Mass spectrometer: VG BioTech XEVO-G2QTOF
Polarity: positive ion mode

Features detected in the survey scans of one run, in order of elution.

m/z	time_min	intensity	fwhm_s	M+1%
202.956	2.02	2.7e2	3	-
166.088	2.02	2.4e2	4	-
165.056	2.02	1.9e2	6	-
171.991	2.03	3.1e2	5	-
168.101	2.03	3.0e2	4	-
371.148	2.03	2.0e2	4	-
116.071	2.03	1.6e2	6	-
145.051	2.03	1.5e2	5	-
153.054	2.03	1.5e2	5	-
305.071	2.03	1.4e2	4	-
112.019	2.03	1.2e2	7	-
209.093	2.03	1.1e2	3	-
303.078	2.06	3.7e2	4	-
169.980	2.06	2.8e2	7	-
127.040	2.06	1.8e2	6	-
144.063	2.06	1.2e2	4	-
166.073	2.07	1.8e2	4	-
166.084	2.07	2.2e2	6	-
199.990	2.08	1.6e2	4	-
166.067	2.09	1.2e2	2	-
154.967	2.09	1.2e2	2	-
303.086	2.09	2.6e2	4	-
169.975	2.09	2.5e2	6	-
153.136	2.09	2.0e2	2	-
141.960	2.10	3.6e2	2	-
182.985	2.10	3.3e2	12	-
355.106	2.10	1.7e2	2	-
308.199	2.11	2.2e2	3	-
239.179	2.11	2.1e2	2	-
129.017	2.11	2.0e2	3	-
184.987	2.11	1.2e2	2	-
171.995	2.12	1.9e2	3	-
307.086	2.12	1.4e2	5	-
300.146	2.12	1.4e2	4	-
154.989	2.12	2.1e2	3	-
157.999	2.12	1.3e2	2	-
153.140	2.13	1.6e2	3	-
303.083	2.14	1.3e2	1	-
156.967	2.14	1.2e2	2	-
150.070	2.14	2.1e2	5	-
154.992	2.14	1.3e2	4	-
150.074	2.15	1.8e2	2	-
111.019	2.15	2.2e2	5	-
321.096	2.16	1.6e2	2	-
157.050	2.16	1.5e2	3	-
139.042	2.16	2.2e2	2	-
110.018	2.16	1.5e2	1	-
159.965	2.16	1.2e2	2	-
96.960	2.17	1.7e2	6	-
337.091	2.17	1.2e2	1	-
199.988	2.18	1.7e2	5	-
147.067	2.18	1.2e2	4	-
157.999	2.18	1.5e2	2	-
328.196	2.18	1.5e2	1	-
147.932	2.18	1.3e2	4	-
286.139	2.18	1.2e2	2	-
111.022	2.18	2.0e2	1	-
148.066	2.19	1.3e2	2	-
139.037	2.19	3.1e2	4	-
411.069	2.19	2.3e2	7	-
368.110	2.19	1.5e2	3	-
157.046	2.19	1.2e2	3	-
106.068	2.19	1.2e2	2	-
169.977	2.19	2.9e2	3	-
467.052	2.19	2.0e2	4	-
89.504	2.19	1.4e2	3	-
426.022	2.22	1.4e2	4	-
149.934	2.22	1.2e2	3	-
247.129	2.22	3.4e2	3	-
206.050	2.23	3.4e2	3	-
368.103	2.23	1.7e2	3	-
353.080	2.23	1.4e2	3	-
163.045	2.23	2.2e2	3	-
112.016	2.23	1.5e2	6	-
355.097	2.24	3.6e2	3	-
251.145	2.24	3.0e2	1	-
186.953	2.24	3.0e2	7	-
308.088	2.24	2.5e2	7	-
84.044	2.24	1.4e2	4	-
531.133	2.25	1.8e2	1	-
138.056	2.25	1.3e2	3	-
111.019	2.26	2.5e2	3	-
127.038	2.26	1.1e2	3	-
154.989	2.26	1.7e2	3	-
121.064	2.26	1.4e2	4	-
184.990	2.27	1.6e2	1	-
153.138	2.27	1.2e2	3	-
517.156	2.27	1.2e2	4	-
149.060	2.28	2.8e2	4	-
169.973	2.29	2.8e2	2	-
180.082	2.29	1.2e2	3	-
163.041	2.29	3.4e2	2	-
96.961	2.29	1.9e2	3	-
127.075	2.30	2.2e2	4	-
135.069	2.30	2.1e2	4	-
237.090	2.30	1.8e2	2	-
206.050	2.30	2.8e2	3	-
200.132	2.31	1.3e2	3	-
180.088	2.32	2.2e2	3	-
308.095	2.32	1.9e2	1	-
469.151	2.32	1.5e2	2	-
415.093	2.32	1.3e2	3	-
202.951	2.32	3.3e2	9	-
171.995	2.32	2.7e2	2	-
136.111	2.32	1.3e2	4	-
89.507	2.32	1.2e2	4	-
169.966	2.33	1.8e2	1	-
158.082	2.33	2.2e2	2	-
142.122	2.34	3.6e2	3	-
165.057	2.34	1.4e2	2	-
154.990	2.35	2.4e2	9	-
111.520	2.35	1.3e2	2	-
184.986	2.38	1.4e2	3	-
384.115	2.38	1.3e2	4	-
171.999	2.38	1.2e2	4	-
98.983	2.39	1.7e2	2	-
169.051	2.39	2.2e2	3	-
113.060	2.40	1.5e2	4	-
184.093	2.40	1.4e2	2	-
111.020	2.40	3.1e2	6	-
139.002	2.40	1.7e2	1	-
158.001	2.41	1.6e2	3	-
202.106	2.41	3.1e2	3	-
171.991	2.41	1.7e2	7	-
166.085	2.42	1.1e2	1	-
605.244	2.43	1.2e2	3	-
127.073	2.43	1.2e2	5	-
660.184	2.44	3.0e2	6	-
308.095	2.44	1.9e2	2	-
354.097	2.44	1.8e2	6	-
516.219	2.44	1.6e2	3	-
481.214	2.45	3.1e2	2	-
705.156	2.45	2.2e2	6	-
726.221	2.45	1.5e2	7	-
762.117	2.46	3.4e2	6	-
158.080	2.46	3.5e2	6	-
179.037	2.46	2.7e2	3	-
500.138	2.46	2.0e2	3	-
157.047	2.46	1.8e2	2	-
748.147	2.46	1.6e2	4	-
151.037	2.46	1.5e2	5	-
186.964	2.46	1.3e2	5	-
181.052	2.46	1.3e2	6	-
296.150	2.47	3.7e2	3	-
353.091	2.47	3.2e2	3	-
157.051	2.47	2.3e2	3	-
171.998	2.47	2.0e2	1	-
374.075	2.47	1.9e2	5	-
281.108	2.47	1.7e2	3	-
531.117	2.47	1.5e2	6	-
291.081	2.47	1.5e2	3	-
763.110	2.47	1.3e2	3	-
193.072	2.48	3.0e2	2	-
689.181	2.48	2.7e2	6	-
356.114	2.48	1.8e2	6	-
281.099	2.48	1.4e2	4	-
763.125	2.48	1.2e2	7	-
736.647	2.48	1.2e2	5	64
396.127	2.48	2.4e2	5	-
689.164	2.48	2.0e2	5	-
366.085	2.48	1.2e2	3	-
724.205	2.48	1.2e2	2	-
370.087	2.49	3.0e2	3	-
139.039	2.49	2.5e2	4	-
158.117	2.49	1.9e2	4	-
707.169	2.50	3.3e2	4	-
235.148	2.50	2.8e2	4	-
169.977	2.53	3.2e2	6	-
129.019	2.53	1.6e2	3	-
167.111	2.53	1.3e2	3	-
661.174	2.53	1.3e2	7	-
171.102	2.53	1.3e2	4	-
199.991	2.53	1.6e2	4	-
113.963	2.53	1.6e2	6	-
115.075	2.53	1.5e2	1	-
515.108	2.54	3.5e2	1	-
110.020	2.54	3.0e2	5	-
153.094	2.54	1.5e2	4	-
229.156	2.54	1.3e2	2	-
105.070	2.55	1.7e2	2	-
184.988	2.55	1.6e2	2	-
122.097	2.56	1.8e2	1	-
355.112	2.57	1.9e2	1	-
113.960	2.57	1.7e2	1	-
113.060	2.57	1.7e2	4	-
96.961	2.57	1.2e2	5	-
342.211	2.57	3.6e2	2	-
186.955	2.57	2.4e2	7	-
691.202	2.57	2.3e2	2	-
182.982	2.57	2.2e2	2	-
89.506	2.57	2.0e2	1	-
135.101	2.57	1.7e2	2	-
128.953	2.58	2.9e2	3	-
308.089	2.58	2.4e2	1	-
158.003	2.58	2.0e2	1	-
517.128	2.58	3.5e2	2	47
113.963	2.58	2.0e2	2	-
153.126	2.59	1.2e2	2	-
709.184	2.60	2.3e2	3	-
707.179	2.60	2.0e2	1	-
229.156	2.60	1.7e2	2	-
355.112	2.60	1.5e2	1	-
747.134	2.60	1.3e2	1	-
710.204	2.60	1.1e2	5	-
325.066	2.61	2.2e2	2	-
202.950	2.61	3.0e2	4	-
171.992	2.61	2.9e2	2	-
186.959	2.61	2.8e2	1	-
199.984	2.61	1.9e2	3	-
184.981	2.61	1.6e2	1	-
111.984	2.61	1.4e2	4	-
158.117	2.62	2.1e2	3	-
158.001	2.62	1.6e2	1	-
115.075	2.62	1.9e2	4	-
156.102	2.63	2.2e2	3	-
202.953	2.63	1.2e2	1	-
450.043	2.63	2.4e2	2	-
182.988	2.63	1.8e2	2	-
238.107	2.63	1.6e2	4	-
705.169	2.63	1.3e2	3	-
308.092	2.63	1.2e2	3	-
447.104	2.63	1.2e2	3	-
157.048	2.64	2.9e2	3	-
391.041	2.64	2.7e2	3	-
354.097	2.64	2.5e2	2	-
129.055	2.64	2.0e2	7	-
139.042	2.64	1.2e2	6	-
193.066	2.65	3.6e2	3	-
449.029	2.65	2.1e2	6	-
111.044	2.65	1.8e2	6	-
760.093	2.65	1.6e2	3	-
392.048	2.65	1.4e2	5	-
760.117	2.65	1.2e2	6	-
761.115	2.65	1.1e2	9	-
551.622	2.66	3.1e2	5	-
183.054	2.66	1.3e2	5	-
1115.206	2.67	2.8e2	5	-
1118.229	2.67	2.6e2	5	-
377.084	2.67	2.4e2	7	-
763.103	2.67	2.4e2	8	-
763.132	2.67	2.3e2	7	-
139.035	2.67	2.1e2	5	-
135.045	2.67	2.0e2	4	-
186.055	2.67	1.5e2	5	-
335.075	2.71	3.4e2	6	-
707.179	2.71	3.2e2	5	-
728.167	2.71	3.1e2	5	-
1114.184	2.71	2.6e2	5	103
497.112	2.71	2.3e2	6	-
601.081	2.71	1.8e2	7	-
307.079	2.72	2.4e2	7	-
731.170	2.72	2.0e2	6	-
113.965	2.72	1.8e2	5	-
747.143	2.72	1.6e2	8	-
289.113	2.73	2.0e2	2	-
148.066	2.73	1.8e2	7	-
374.073	2.73	1.6e2	9	-
498.009	2.74	2.4e2	7	-
454.019	2.74	2.0e2	7	43
517.137	2.75	3.4e2	3	38
691.213	2.75	2.7e2	4	-
709.201	2.75	2.4e2	3	-
374.085	2.75	1.9e2	4	-
497.992	2.75	1.2e2	3	-
182.984	2.75	2.4e2	8	-
199.985	2.75	1.5e2	7	-
450.037	2.75	1.4e2	6	-
153.125	2.75	1.3e2	9	-
142.122	2.76	2.6e2	15	-
308.091	2.76	1.8e2	4	-
113.060	2.76	1.3e2	4	-
498.020	2.77	1.7e2	2	-
171.994	2.77	1.4e2	4	-
162.057	2.78	2.4e2	4	-
409.020	2.78	1.8e2	3	-
147.931	2.79	1.1e2	17	-
162.054	2.79	3.0e2	4	-
156.967	2.79	1.5e2	5	-
413.144	2.80	2.6e2	4	-
691.170	2.80	2.2e2	7	-
135.043	2.80	1.9e2	5	-
114.094	2.80	1.2e2	4	-
202.944	2.80	1.2e2	4	-
281.100	2.81	1.9e2	5	-
325.089	2.81	1.5e2	5	-
408.009	2.81	1.4e2	4	-
159.960	2.81	1.3e2	3	-
186.955	2.84	2.4e2	3	-
181.052	2.84	2.4e2	4	-
111.983	2.84	1.4e2	5	-
110.019	2.84	3.1e2	8	-
142.119	2.84	1.6e2	4	-
148.060	2.84	1.1e2	4	-
341.090	2.84	2.6e2	3	-
113.963	2.84	1.3e2	3	-
190.089	2.84	1.3e2	3	-
169.086	2.84	1.3e2	7	-
337.096	2.85	1.5e2	5	-
202.953	2.85	2.1e2	3	-
177.055	2.85	1.8e2	2	-
344.113	2.86	2.7e2	2	-
182.964	2.86	1.2e2	1	-
242.138	2.87	1.8e2	2	-
199.993	2.87	1.2e2	4	-
141.089	2.88	1.2e2	6	-
141.961	2.89	1.5e2	2	-
355.105	2.89	3.2e2	2	-
265.155	2.89	2.1e2	4	-
154.991	2.89	1.9e2	4	-
627.171	2.89	1.7e2	2	-
186.957	2.90	2.8e2	4	-
146.060	2.91	2.0e2	4	-
319.144	2.91	3.3e2	3	-
158.004	2.91	1.6e2	4	-
169.980	2.92	2.2e2	3	-
447.114	2.92	1.6e2	2	-
709.215	2.93	2.0e2	3	-
127.076	2.94	1.5e2	2	-
89.506	2.94	1.4e2	5	-
242.140	2.94	1.4e2	3	-
517.134	2.94	3.2e2	4	-
182.985	2.95	2.3e2	7	-
628.149	2.95	1.4e2	4	-
128.947	2.95	2.2e2	6	-
407.129	2.95	2.0e2	3	-
709.207	2.96	2.0e2	6	-
112.017	2.96	1.5e2	9	-
691.197	2.96	1.4e2	3	-
154.989	2.99	1.4e2	12	-
141.958	3.00	2.3e2	4	-
186.954	3.00	1.9e2	5	-
157.999	3.00	1.1e2	1	-
202.949	3.00	2.3e2	3	-
171.994	3.00	2.1e2	3	-
111.020	3.00	3.4e2	4	-
202.955	3.00	1.8e2	6	-
515.123	3.00	1.7e2	3	-
153.095	3.00	1.5e2	5	-
130.053	3.00	1.2e2	5	-
325.075	3.01	2.9e2	3	-
164.040	3.01	1.8e2	2	-
393.061	3.02	2.2e2	5	-
356.097	3.02	1.6e2	2	-
450.104	3.03	3.3e2	4	-
393.053	3.03	2.0e2	5	-
810.122	3.03	1.9e2	5	-
377.064	3.04	2.8e2	3	-
811.140	3.05	1.6e2	3	-
406.071	3.05	1.5e2	5	-
418.602	3.05	1.5e2	8	-
169.975	3.08	2.8e2	6	-
209.151	3.08	1.6e2	3	-
186.959	3.09	2.8e2	4	-
171.994	3.09	2.5e2	6	-
450.211	3.10	3.3e2	3	-
153.091	3.10	1.2e2	5	-
398.084	3.13	2.7e2	5	-
148.044	3.13	1.2e2	4	-
184.985	3.13	1.2e2	6	-
354.091	3.14	2.1e2	5	-
502.015	3.14	1.3e2	9	-
776.185	3.15	1.2e2	3	148
795.162	3.16	2.4e2	6	-
326.215	3.16	1.5e2	2	-
760.232	3.17	3.5e2	5	-
128.953	3.17	3.7e2	4	-
449.112	3.18	3.2e2	2	-
183.102	3.18	1.2e2	10	-
406.169	3.19	1.4e2	2	-
308.086	3.20	1.4e2	2	-
288.017	3.20	2.5e2	3	-
145.031	3.21	2.6e2	3	-
414.172	3.21	2.4e2	2	-
468.033	3.21	1.8e2	2	-
791.148	3.21	1.3e2	3	-
102.034	3.21	1.1e2	7	-
368.107	3.21	3.1e2	4	-
517.133	3.21	1.8e2	3	-
409.077	3.21	1.3e2	3	-
145.027	3.22	3.2e2	3	-
112.016	3.23	1.5e2	2	-
207.101	3.23	1.5e2	1	-
709.187	3.23	2.0e2	2	-
245.184	3.23	1.2e2	1	-
113.965	3.24	1.2e2	4	-
129.089	3.24	1.2e2	1	-
450.217	3.24	1.4e2	3	-
154.988	3.25	2.3e2	5	-
319.125	3.25	1.1e2	3	-
448.218	3.25	2.8e2	4	-
141.957	3.25	2.5e2	5	-
406.161	3.25	2.4e2	4	-
295.102	3.25	2.0e2	3	-
98.982	3.25	1.4e2	4	-
125.095	3.25	1.2e2	4	-
167.107	3.28	1.8e2	3	-
158.007	3.28	1.4e2	3	-
127.075	3.28	2.8e2	4	-
158.002	3.28	1.7e2	4	-
171.101	3.28	1.5e2	5	-
